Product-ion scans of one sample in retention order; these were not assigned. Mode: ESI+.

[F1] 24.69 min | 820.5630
103.0348 (14), 117.0888 (16), 130.0478 (15), 256.0247 (20), 265.1856 (21), 293.1702 (17), 295.0927 (14), 351.1347 (15), 370.1006 (17), 374.7584 (24), 384.1527 (15), 401.2302 (21), 433.3683 (13), 439.2475 (13), 465.2387 (14), 467.1468 (14), 482.3369 (15), 525.2410 (20), 538.1151 (15), 803.4788 (30), 804.5640 (30), 820.5658 (100)

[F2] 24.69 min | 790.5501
109.0875 (16), 287.1043 (14), 291.1224 (13), 292.0584 (12), 301.2732 (17), 316.1150 (12), 319.8748 (16), 324.3308 (12), 330.8043 (16), 345.1976 (18), 361.0732 (13), 425.2566 (13), 448.1792 (13), 451.3514 (13), 453.3711 (14), 477.2882 (14), 493.1581 (15), 494.3966 (14), 578.4664 (13), 655.2383 (18), 774.5106 (18), 790.5572 (100)

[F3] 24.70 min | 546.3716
100.0704 (37), 103.0711 (44), 121.1016 (40), 130.0516 (38), 131.0729 (50), 277.2052 (50), 291.2267 (100), 309.1866 (39), 317.2749 (39), 399.3159 (47), 403.0850 (36), 425.9485 (42), 449.1434 (38), 449.3972 (37), 453.3728 (35), 483.3458 (53), 485.3020 (56), 511.3579 (43), 527.3530 (50), 530.3694 (56), 543.4333 (35), 544.3470 (72)

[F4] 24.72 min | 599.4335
110.0589 (5), 111.0444 (4), 146.0788 (4), 303.2318 (6), 313.2727 (3), 316.1225 (4), 337.1651 (4), 343.2001 (17), 355.2002 (5), 361.2007 (8), 362.2056 (3), 383.3290 (16), 384.3240 (8), 385.3184 (4), 493.3520 (5), 511.3765 (10), 554.4323 (3), 571.4364 (13), 581.4266 (100), 582.4353 (21), 583.4205 (9), 599.4383 (67)

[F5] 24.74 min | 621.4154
259.1321 (1), 305.1519 (1), 307.1359 (4), 308.1356 (2), 314.2652 (1), 321.1451 (22), 322.1519 (4), 323.1552 (1), 327.3165 (1), 339.1770 (1), 343.1389 (1), 350.2598 (1), 362.1748 (4), 364.1816 (2), 372.9383 (1), 411.3502 (1), 478.3351 (1), 483.3173 (1), 547.5010 (1), 604.4391 (1), 619.4209 (2), 621.4196 (100)

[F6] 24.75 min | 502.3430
91.0500 (68), 102.0591 (36), 109.1014 (37), 119.0852 (72), 121.0684 (73), 265.1637 (70), 271.1976 (40), 289.2480 (84), 291.2277 (100), 307.1588 (44), 322.1505 (35), 324.1635 (38), 335.2541 (66), 343.1263 (77), 345.1189 (48), 347.1791 (38), 445.3507 (36), 464.1509 (38), 466.3178 (42), 469.2965 (50), 484.3300 (51), 500.3086 (49)

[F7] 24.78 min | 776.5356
103.0373 (20), 104.0380 (6), 109.0253 (3), 113.0633 (4), 287.2631 (5), 316.1151 (6), 323.2593 (2), 325.1666 (2), 329.1528 (3), 345.1438 (3), 439.9611 (3), 453.3904 (2), 479.3369 (6), 488.2099 (3), 528.3875 (4), 529.4183 (7), 605.3411 (5), 736.6860 (3), 759.5154 (13), 760.5165 (10), 761.5156 (5), 776.5339 (100)

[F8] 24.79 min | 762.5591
101.0583 (1), 121.0589 (2), 127.0325 (1), 133.0968 (1), 160.0749 (1), 283.1715 (2), 302.1553 (1), 327.1953 (1), 343.1258 (4), 353.2342 (1), 356.2197 (1), 459.1274 (2), 530.3074 (2), 591.3400 (2), 693.4391 (2), 745.5253 (18), 746.5292 (7), 747.5189 (2), 749.4983 (3), 759.4829 (2), 760.5115 (1), 762.5546 (100)

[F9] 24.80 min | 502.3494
104.0558 (9), 119.0872 (14), 121.0630 (30), 133.0756 (8), 247.2178 (8), 262.2333 (8), 274.2285 (9), 279.2286 (8), 291.2280 (100), 292.2256 (19), 294.2209 (9), 299.1716 (8), 309.1846 (10), 333.2323 (8), 335.2491 (8), 343.1217 (10), 362.0863 (9), 385.2347 (11), 391.1210 (10), 442.2923 (8), 459.2838 (8), 484.4412 (8)

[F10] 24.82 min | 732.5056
103.0362 (10), 279.1340 (4), 287.2496 (2), 321.2391 (2), 341.1833 (2), 349.2794 (2), 367.2048 (5), 385.2260 (2), 402.0972 (2), 426.1302 (2), 469.4259 (2), 483.2719 (3), 541.2996 (3), 670.3840 (2), 713.5020 (2), 715.4798 (16), 716.4915 (10), 717.4669 (3), 719.4589 (2), 729.5921 (3), 730.5676 (5), 732.5035 (100)

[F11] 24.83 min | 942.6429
123.9093 (55), 132.0743 (83), 133.0864 (100), 283.3278 (75), 327.2488 (55), 338.1001 (70), 343.1235 (100), 385.3098 (64), 403.1545 (78), 405.2857 (89), 414.3979 (55), 440.1028 (55), 467.3337 (59), 469.2668 (58), 476.2781 (56), 486.1826 (78), 591.2056 (58), 794.7691 (80), 833.5693 (69), 865.9779 (58), 926.5093 (56), 927.5844 (88)

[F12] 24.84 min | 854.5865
330.1123 (30), 343.1344 (81), 344.1154 (36), 362.1056 (30), 398.3040 (37), 423.2222 (38), 442.2691 (32), 457.3283 (40), 477.2581 (45), 483.2332 (34), 490.2712 (32), 510.2967 (41), 558.1226 (30), 585.3691 (50), 623.6951 (38), 673.4111 (48), 722.0389 (51), 734.3760 (36), 786.4632 (42), 838.5432 (38), 839.5460 (34), 854.5870 (100)

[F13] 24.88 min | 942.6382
113.0621 (78), 134.0870 (69), 147.1173 (96), 276.1452 (87), 283.1128 (74), 301.1519 (87), 316.1277 (91), 343.1308 (98), 345.1216 (76), 367.2133 (89), 401.2169 (89), 428.1642 (80), 443.3439 (67), 470.2704 (65), 513.0748 (65), 535.1104 (80), 588.2612 (69), 625.3659 (69), 639.3421 (67), 646.2493 (100), 648.3561 (74), 790.0354 (80)

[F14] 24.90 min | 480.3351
89.0512 (13), 91.0448 (28), 103.0563 (12), 107.0579 (18), 122.0637 (17), 133.1042 (13), 147.1128 (12), 148.1109 (12), 269.2319 (12), 273.1117 (21), 291.2298 (100), 292.2227 (20), 338.1447 (13), 343.1298 (42), 344.1337 (15), 397.2345 (20), 414.1201 (15), 437.1574 (13), 443.3220 (15), 445.2584 (17), 459.2639 (14), 461.2692 (43)

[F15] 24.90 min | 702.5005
103.0328 (8), 105.0678 (5), 130.0398 (6), 133.0854 (5), 280.1604 (6), 325.1923 (4), 335.1350 (4), 343.1329 (12), 359.2689 (9), 360.1129 (5), 423.3221 (9), 425.2327 (7), 426.2523 (4), 446.1950 (7), 457.2823 (5), 517.2880 (8), 641.4348 (4), 667.4484 (7), 685.4633 (17), 686.4662 (12), 700.5081 (8), 702.4945 (100)

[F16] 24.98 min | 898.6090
89.0647 (38), 121.0580 (46), 130.0379 (36), 262.1689 (44), 263.1390 (32), 274.1182 (40), 279.1151 (34), 325.1606 (31), 334.9765 (32), 336.2093 (34), 343.1275 (71), 411.3656 (35), 413.3009 (31), 425.3920 (37), 478.2102 (45), 481.3140 (43), 483.2386 (59), 522.5952 (33), 542.2995 (43), 811.0281 (38), 837.5026 (51), 882.6031 (100)

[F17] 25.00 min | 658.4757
103.0331 (6), 271.2206 (6), 321.1463 (14), 324.1683 (4), 343.1284 (43), 344.1224 (9), 345.2344 (3), 359.1025 (11), 359.2726 (10), 360.0928 (6), 360.2854 (4), 383.2028 (30), 403.3094 (4), 473.2550 (9), 617.3723 (3), 641.4545 (26), 642.4534 (9), 642.5914 (6), 643.4399 (5), 655.3962 (4), 656.4761 (11), 658.4686 (100)

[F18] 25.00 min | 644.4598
103.0358 (28), 117.0882 (2), 133.0854 (1), 265.1674 (1), 279.1428 (3), 287.2547 (10), 295.1693 (2), 316.1920 (3), 323.1685 (3), 331.2818 (2), 343.1281 (4), 344.1264 (2), 365.1255 (2), 367.2043 (3), 427.2517 (2), 429.2398 (3), 473.2573 (7), 475.2557 (1), 581.4290 (2), 627.4249 (31), 628.4378 (12), 644.4571 (100)

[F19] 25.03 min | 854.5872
107.0820 (10), 125.0988 (11), 133.0734 (11), 147.1167 (12), 256.1464 (12), 291.2362 (12), 292.2247 (45), 305.1921 (12), 333.2460 (14), 335.2536 (20), 343.1312 (20), 387.2158 (10), 397.2413 (16), 405.2027 (12), 508.1667 (12), 555.3987 (12), 559.2520 (12), 633.9399 (16), 743.3290 (11), 832.8085 (13), 838.5518 (26), 854.5834 (100)

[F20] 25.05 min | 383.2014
105.0979 (23), 107.0938 (25), 170.0114 (19), 171.0892 (23), 260.2187 (25), 271.0744 (21), 271.2196 (21), 273.1893 (25), 280.1176 (18), 305.2492 (24), 310.1334 (20), 321.3101 (27), 323.3231 (42), 324.3177 (23), 327.1407 (100), 328.1506 (37), 343.1236 (99), 363.2784 (23), 365.3502 (19), 366.1943 (18), 379.0989 (18), 381.3512 (41)

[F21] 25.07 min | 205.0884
110.0994 (24), 121.0254 (52), 122.0291 (23), 148.8625 (4), 149.0201 (100), 149.8065 (5)

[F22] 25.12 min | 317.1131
116.0468 (49), 122.0620 (36), 131.0358 (22), 132.0505 (100), 134.8234 (15), 136.0526 (69), 254.0791 (48), 284.0854 (51), 284.1847 (30), 287.8481 (28), 290.8009 (20), 299.1343 (41), 300.8846 (14), 302.0968 (56)

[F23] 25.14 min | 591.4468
95.0795 (2), 147.0928 (10), 172.0865 (1), 270.1703 (2), 279.1652 (2), 290.0786 (1), 291.2272 (5), 297.0750 (1), 301.1384 (2), 309.1956 (2), 316.1227 (6), 317.1102 (24), 343.2470 (1), 373.2652 (3), 418.2730 (2), 447.2507 (3), 557.3711 (2), 573.3991 (13), 574.4033 (3), 588.4794 (2), 589.3710 (3), 591.4442 (100)

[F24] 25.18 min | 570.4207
95.0809 (8), 103.0416 (6), 109.1026 (5), 121.0298 (16), 133.0888 (5), 149.0237 (100), 167.0372 (5), 205.0820 (6), 228.2021 (5), 271.2228 (8), 279.1579 (57), 291.2425 (8), 295.1923 (7), 301.1245 (8), 315.2419 (7), 359.2777 (7), 360.2770 (5), 385.2030 (6), 390.2415 (6), 553.3926 (55), 554.3993 (23), 570.4218 (59)

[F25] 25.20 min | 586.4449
110.0612 (5), 111.0487 (8), 133.0862 (5), 154.0952 (7), 270.0300 (5), 283.1732 (6), 286.0243 (5), 287.2506 (9), 291.2234 (5), 327.2749 (6), 397.2431 (5), 411.3517 (9), 412.3771 (9), 415.2534 (18), 447.2554 (5), 532.4362 (5), 569.4248 (56), 570.4281 (16), 571.4074 (8), 573.4006 (19), 584.4908 (31), 586.4470 (100)

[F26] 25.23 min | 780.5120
103.0388 (17), 114.0598 (2), 121.0631 (4), 122.1021 (2), 279.1377 (2), 285.1363 (3), 291.2275 (5), 323.1588 (4), 330.1246 (2), 343.1324 (2), 349.2492 (2), 360.1633 (2), 457.3427 (3), 464.0101 (2), 479.3360 (2), 483.3253 (2), 485.3298 (2), 501.2755 (6), 502.2930 (2), 763.4764 (8), 764.4727 (4), 780.5094 (100)

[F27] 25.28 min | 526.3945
93.0632 (8), 95.0742 (7), 103.0348 (14), 105.0655 (7), 118.0691 (7), 123.1109 (7), 130.0405 (100), 133.0800 (9), 154.0872 (8), 227.1999 (23), 271.2173 (17), 283.1758 (7), 327.2110 (22), 341.1899 (9), 355.2754 (15), 359.2778 (23), 384.3108 (8), 497.4000 (8), 509.3749 (64), 510.3586 (12), 524.5092 (14), 526.4016 (35)

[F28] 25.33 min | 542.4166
93.0639 (9), 117.0852 (11), 121.0945 (9), 177.1082 (11), 255.1410 (10), 270.0303 (10), 273.1395 (13), 287.2524 (22), 292.0558 (16), 327.2006 (18), 335.2482 (11), 343.1235 (9), 371.2262 (48), 384.3089 (30), 385.3083 (12), 501.2696 (22), 511.3719 (25), 512.3735 (15), 525.3954 (100), 526.4040 (25), 529.3749 (12), 542.4247 (36)

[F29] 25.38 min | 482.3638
95.0809 (38), 109.1003 (56), 120.0334 (18), 121.0681 (15), 123.1116 (15), 125.0571 (16), 133.0827 (18), 145.0969 (19), 227.2013 (23), 283.1952 (17), 307.2257 (16), 315.2585 (22), 338.2824 (15), 343.1228 (16), 354.2460 (16), 369.1835 (21), 427.3241 (17), 445.2610 (15), 462.2890 (22), 465.3427 (100), 480.2805 (61), 480.5114 (16)

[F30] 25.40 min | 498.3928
130.0386 (50), 131.0406 (25), 133.0905 (11), 283.1761 (12), 287.2562 (17), 293.2315 (7), 310.1786 (6), 324.2604 (6), 327.1957 (36), 328.2015 (11), 341.2695 (6), 343.1333 (9), 393.3235 (10), 400.0364 (7), 444.3378 (9), 447.2854 (6), 479.4139 (6), 481.3685 (100), 482.3513 (9), 496.3419 (6), 496.4277 (7), 498.3890 (15)

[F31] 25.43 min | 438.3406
95.0812 (66), 97.0853 (19), 98.9812 (15), 109.1023 (36), 110.0952 (15), 115.1020 (15), 121.0650 (15), 123.1472 (15), 131.0997 (15), 179.1380 (16), 201.1100 (17), 227.1978 (100), 269.1814 (15), 292.0598 (14), 297.1895 (16), 324.0699 (33), 343.2108 (16), 345.1940 (15), 375.3080 (15), 401.2476 (29), 421.3272 (41), 423.3209 (21)

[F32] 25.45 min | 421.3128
107.0880 (42), 112.0843 (46), 132.0860 (24), 141.1097 (70), 238.1779 (25), 255.2091 (37), 270.0636 (25), 272.0818 (28), 277.2302 (30), 278.2217 (100), 296.2258 (86), 303.1137 (60), 304.1157 (48), 341.2387 (74), 351.2311 (35), 359.2473 (26), 366.2990 (79), 367.3003 (49), 387.2569 (64), 387.3723 (30), 408.2329 (24), 419.2818 (60)

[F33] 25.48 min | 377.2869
95.0848 (24), 97.0802 (24), 100.0455 (17), 101.0671 (18), 117.0719 (20), 124.0385 (14), 253.2132 (19), 273.1602 (21), 274.1756 (19), 283.1227 (16), 294.0861 (17), 297.1268 (16), 299.2305 (20), 301.1335 (18), 301.2162 (18), 311.2754 (14), 341.2155 (16), 341.3156 (19), 346.1709 (19), 361.2958 (25), 363.7583 (15), 375.2435 (100)

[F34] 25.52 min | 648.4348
103.0360 (22), 105.0677 (2), 119.0761 (2), 121.0666 (3), 130.0412 (6), 133.0796 (1), 279.1513 (4), 291.2324 (10), 292.2332 (3), 307.1716 (1), 323.1743 (3), 335.2560 (8), 373.2103 (2), 455.3269 (1), 499.3509 (2), 505.2601 (12), 506.2634 (3), 631.4014 (21), 632.4028 (10), 633.4057 (3), 645.4203 (1), 648.4286 (100)

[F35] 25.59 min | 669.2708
118.0619 (5), 187.0948 (3), 270.0302 (4), 289.0944 (4), 290.1034 (6), 292.1322 (3), 302.1088 (3), 305.1273 (34), 306.1301 (8), 307.1354 (5), 319.1086 (3), 320.1142 (15), 335.1382 (81), 336.1387 (17), 337.1425 (4), 350.1281 (5), 365.1473 (28), 366.1523 (5), 423.3087 (29), 424.3137 (5), 528.3906 (3), 669.2755 (100)

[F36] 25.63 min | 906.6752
291.2686 (41), 292.2247 (47), 308.2464 (31), 313.1589 (35), 373.3542 (37), 389.2204 (65), 408.0128 (50), 408.3023 (42), 423.2979 (100), 433.2964 (36), 435.2366 (30), 483.3288 (34), 489.1971 (46), 504.7887 (50), 511.4235 (46), 550.4428 (36), 608.0724 (39), 654.3671 (50), 772.2280 (35), 870.0328 (37), 890.6350 (71), 891.6118 (68)

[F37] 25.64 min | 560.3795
91.0422 (8), 103.0361 (68), 104.0374 (12), 121.0644 (10), 279.1569 (9), 285.1715 (25), 291.2299 (54), 292.2311 (19), 311.2014 (9), 335.2560 (11), 336.2536 (10), 342.1966 (6), 353.1999 (9), 359.2067 (12), 371.1975 (13), 411.3018 (8), 417.2106 (91), 418.2234 (8), 423.3044 (54), 543.3658 (35), 544.3594 (13), 560.3768 (100)

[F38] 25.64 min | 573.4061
133.0886 (26), 149.0257 (100), 254.1357 (25), 279.1655 (37), 291.2284 (36), 295.1967 (24), 301.1413 (34), 301.2704 (84), 309.1913 (46), 333.1877 (24), 353.2217 (31), 384.3016 (31), 423.2979 (42), 441.2582 (39), 485.2871 (24), 510.3994 (41), 511.3720 (26), 528.4017 (80), 529.4014 (25), 570.4771 (27), 571.4927 (29), 573.3976 (57)

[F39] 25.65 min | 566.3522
105.0216 (2), 130.0360 (2), 287.9980 (2), 295.2420 (2), 312.0930 (2), 322.1511 (2), 341.1247 (3), 344.1994 (2), 355.0761 (2), 357.1267 (2), 374.0938 (2), 423.4945 (2), 469.3388 (2), 477.4853 (2), 479.2266 (5), 502.2993 (3), 507.3192 (2), 533.3261 (3), 555.7573 (2), 563.3818 (2), 564.4028 (13), 566.3467 (100)

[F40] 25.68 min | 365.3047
97.0724 (6), 117.0574 (15), 265.0509 (6), 265.2620 (8), 268.2230 (9), 277.2083 (29), 278.2155 (10), 292.0865 (8), 295.2309 (29), 297.1397 (12), 299.1555 (12), 303.2527 (12), 306.1748 (11), 313.0325 (13), 319.2549 (12), 324.1345 (16), 328.2602 (8), 333.2079 (13), 338.1603 (14), 349.2963 (100), 350.3106 (25), 353.1382 (15)

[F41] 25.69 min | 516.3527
91.0484 (16), 103.0363 (85), 117.1054 (13), 121.0601 (13), 144.0630 (9), 270.0666 (11), 271.1720 (10), 288.0901 (26), 291.2286 (37), 292.2301 (14), 303.2348 (14), 304.2260 (11), 315.1738 (11), 327.1935 (10), 345.1853 (12), 373.1879 (100), 374.1835 (26), 453.3154 (9), 483.3712 (11), 485.3544 (11), 499.3478 (18), 514.2974 (10)

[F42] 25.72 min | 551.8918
133.0842 (5), 270.2905 (2), 301.1306 (5), 301.2833 (3), 343.1241 (3), 353.2119 (4), 397.2334 (2), 419.2183 (2), 473.3196 (2), 548.4431 (2), 549.4553 (12), 550.3887 (100)

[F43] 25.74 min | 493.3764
96.0505 (4), 105.0633 (2), 111.1146 (2), 113.0098 (4), 118.0592 (2), 120.0417 (4), 130.0395 (58), 131.0368 (3), 177.1228 (2), 241.0927 (3), 301.1206 (2), 342.3310 (2), 353.2566 (3), 355.3166 (9), 429.2766 (2), 439.3260 (2), 443.3473 (2), 477.3280 (3), 490.7628 (2), 491.2424 (3), 491.3718 (11), 493.3765 (100)

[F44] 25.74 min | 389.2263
95.0801 (6), 109.0705 (3), 111.0390 (4), 112.0780 (4), 129.0500 (4), 153.1280 (4), 256.1516 (3), 290.3045 (3), 291.2061 (4), 301.1833 (3), 316.8687 (4), 317.1603 (3), 319.2722 (3), 335.3122 (4), 345.0910 (3), 346.1360 (5), 349.1488 (3), 370.3096 (4), 371.2208 (3), 372.2390 (3), 387.2944 (4), 389.2227 (100)

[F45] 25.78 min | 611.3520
91.0547 (2), 109.0981 (4), 119.0871 (5), 147.0968 (3), 270.0452 (3), 291.2270 (3), 301.1215 (3), 331.2161 (5), 337.0874 (3), 371.2562 (3), 423.3452 (3), 431.2052 (5), 431.3508 (6), 462.1699 (3), 511.3706 (4), 591.6039 (2), 593.2922 (3), 594.4155 (3), 596.4100 (3), 608.4891 (3), 609.3607 (5), 611.3541 (100)

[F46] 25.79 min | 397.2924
100.0758 (40), 104.0551 (45), 129.0721 (35), 130.0727 (27), 170.1162 (33), 286.2444 (37), 291.1998 (39), 293.2067 (26), 294.0896 (27), 322.2718 (39), 323.2374 (42), 324.1794 (34), 327.2442 (29), 347.2876 (40), 351.4142 (22), 352.3418 (21), 357.1271 (74), 361.2696 (37), 379.3438 (31), 380.2817 (35), 381.3275 (27), 395.3063 (100)

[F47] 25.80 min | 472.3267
103.0372 (56), 119.0778 (15), 121.0613 (16), 133.0820 (16), 266.1415 (19), 270.2607 (13), 281.1779 (17), 283.1305 (21), 289.1057 (14), 290.1431 (13), 291.2193 (15), 316.1844 (22), 316.2816 (13), 329.1566 (100), 329.2840 (16), 330.1506 (16), 335.2504 (25), 359.1066 (22), 381.3735 (13), 431.7180 (14), 470.2880 (22), 470.4669 (14)

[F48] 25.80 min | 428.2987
91.0449 (25), 102.0909 (24), 103.0400 (97), 106.0816 (25), 107.0847 (26), 109.1059 (30), 147.0967 (48), 150.1113 (28), 267.0889 (28), 273.2093 (28), 285.1424 (67), 292.2443 (27), 294.2005 (23), 311.1159 (27), 321.1393 (25), 343.1290 (35), 365.2292 (23), 378.9809 (25), 393.2556 (25), 408.4063 (25), 411.2639 (38), 426.4623 (100)

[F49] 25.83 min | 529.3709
117.0850 (30), 121.0719 (25), 130.0403 (30), 177.1140 (25), 283.1750 (27), 291.2238 (41), 292.2201 (27), 301.2751 (65), 309.1877 (32), 333.1940 (27), 335.2551 (43), 353.2130 (91), 397.2374 (66), 428.2522 (30), 435.3603 (100), 441.2492 (27), 483.3905 (31), 503.3026 (46), 511.3705 (45), 512.3723 (30), 513.3497 (28), 527.3141 (82)

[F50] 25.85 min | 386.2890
90.0903 (56), 102.0602 (100), 107.0824 (57), 129.0588 (36), 130.0377 (74), 148.0603 (49), 261.1383 (43), 278.2075 (45), 282.0526 (44), 297.2246 (42), 299.2585 (46), 301.1201 (80), 307.2416 (37), 327.1729 (45), 344.1324 (64), 344.2038 (68), 345.1351 (44), 347.1390 (41), 367.2950 (39), 371.1656 (40), 384.2268 (38), 384.4036 (48)

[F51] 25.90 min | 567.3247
110.0530 (3), 131.0699 (3), 154.1458 (3), 199.0619 (3), 267.1107 (3), 270.0284 (13), 320.1642 (4), 321.2131 (3), 333.2114 (6), 351.1055 (3), 366.1451 (3), 373.2521 (3), 386.1347 (3), 444.2141 (4), 465.2542 (3), 472.3015 (3), 479.1840 (4), 526.2988 (3), 548.3384 (3), 564.3792 (10), 565.3385 (9), 567.3289 (100)

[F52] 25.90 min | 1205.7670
326.6992 (3), 343.1216 (8), 359.0749 (2), 407.2447 (2), 447.2369 (2), 462.3820 (3), 479.4132 (3), 480.4284 (3), 551.5566 (3), 590.2250 (3), 606.1658 (2), 608.2839 (2), 610.5291 (6), 650.3506 (2), 659.8230 (2), 663.2712 (3), 689.3185 (3), 801.3537 (3), 830.6129 (2), 836.2493 (2), 924.3619 (2), 1205.7651 (100)

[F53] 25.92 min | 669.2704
118.0640 (7), 121.0627 (4), 187.0895 (4), 275.1159 (2), 292.1197 (3), 293.1225 (2), 303.1084 (2), 305.1062 (2), 307.1404 (10), 319.1077 (3), 320.1135 (26), 321.1161 (5), 335.1377 (100), 336.1397 (25), 437.1765 (2), 493.1726 (3), 637.2401 (8), 638.2389 (4), 651.2524 (7), 652.2575 (4), 669.2690 (95)

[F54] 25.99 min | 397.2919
93.0658 (57), 98.0900 (68), 98.9800 (47), 100.0770 (65), 105.0671 (100), 117.0610 (76), 119.0879 (91), 120.0772 (51), 133.0972 (57), 156.0926 (62), 161.1031 (65), 213.8659 (49), 271.1593 (50), 271.3350 (51), 273.2542 (49), 309.2843 (60), 338.3027 (56), 371.2685 (68), 379.3350 (55), 381.3508 (64), 394.3367 (55), 395.3387 (69)

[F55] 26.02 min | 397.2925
93.0611 (34), 105.0654 (44), 107.0925 (40), 114.0488 (48), 121.0667 (69), 128.0603 (49), 136.0547 (46), 141.0770 (39), 203.0321 (44), 271.1680 (37), 272.1570 (46), 290.1594 (33), 291.1849 (100), 303.1284 (39), 307.9861 (42), 343.0507 (43), 352.3498 (44), 359.1137 (39), 361.3460 (33), 363.3144 (57), 394.1885 (45), 395.1440 (41)

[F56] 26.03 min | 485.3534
89.0537 (60), 110.0938 (23), 133.0821 (100), 177.1103 (29), 283.1696 (29), 292.2524 (23), 301.2729 (61), 307.2401 (25), 309.1855 (25), 315.1711 (77), 327.1974 (70), 341.7035 (25), 343.2295 (23), 354.2181 (34), 397.2439 (28), 401.1033 (26), 423.2929 (32), 441.2803 (25), 459.2857 (28), 467.3345 (33), 469.1112 (25), 483.4290 (26)

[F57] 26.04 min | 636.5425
105.0663 (8), 107.0709 (3), 112.0857 (6), 115.0832 (3), 116.0679 (3), 118.0612 (2), 121.0640 (5), 133.0818 (3), 291.2283 (7), 305.1243 (9), 320.1122 (4), 321.1448 (6), 335.1360 (12), 335.2515 (4), 491.2860 (7), 492.2929 (3), 523.4525 (3), 617.4232 (30), 618.4226 (17), 619.4243 (4), 634.4504 (34), 636.5360 (100)

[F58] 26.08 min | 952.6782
109.0984 (38), 113.0821 (25), 133.0843 (33), 134.0865 (40), 280.2568 (23), 284.0855 (25), 309.1782 (33), 343.1394 (65), 359.0989 (100), 360.0980 (25), 418.1429 (26), 484.6788 (27), 521.3959 (23), 523.4776 (25), 526.4113 (29), 636.5533 (64), 637.5338 (62), 658.5337 (34), 664.3291 (24), 906.6849 (27), 936.6731 (34), 952.6712 (46)

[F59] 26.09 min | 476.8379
143.0768 (28), 203.0975 (30), 279.1758 (29), 281.1942 (27), 303.8315 (25), 311.2496 (32), 313.1784 (25), 325.1756 (29), 343.1387 (93), 344.1328 (41), 356.0977 (25), 359.0924 (31), 376.2600 (31), 381.2876 (30), 417.2796 (25), 418.2852 (26), 441.3709 (28), 450.2881 (25), 459.2885 (46), 460.3048 (29), 461.2752 (100), 474.3018 (31)

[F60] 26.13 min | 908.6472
117.0902 (96), 261.2137 (30), 290.2747 (45), 305.2330 (41), 343.1251 (100), 367.1297 (40), 418.1422 (31), 423.3041 (37), 433.3276 (48), 467.2699 (50), 529.2384 (40), 558.3123 (46), 585.3527 (66), 593.4836 (30), 604.3934 (40), 612.3915 (39), 627.4424 (36), 692.2466 (32), 753.4776 (37), 821.5212 (32), 892.6104 (39), 893.6121 (92)

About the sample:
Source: Bacteria (unidentified marine isolate)
MS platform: micrOTOF-Q II
Study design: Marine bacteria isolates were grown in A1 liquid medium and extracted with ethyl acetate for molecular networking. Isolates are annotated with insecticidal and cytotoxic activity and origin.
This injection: medium: A1 liquid medium; method: C18 reverse phase, ESI positive, micrOTOF-Q II; insecticidal activity class: C; extract: ethyl acetate; material: bacterial culture extract
Data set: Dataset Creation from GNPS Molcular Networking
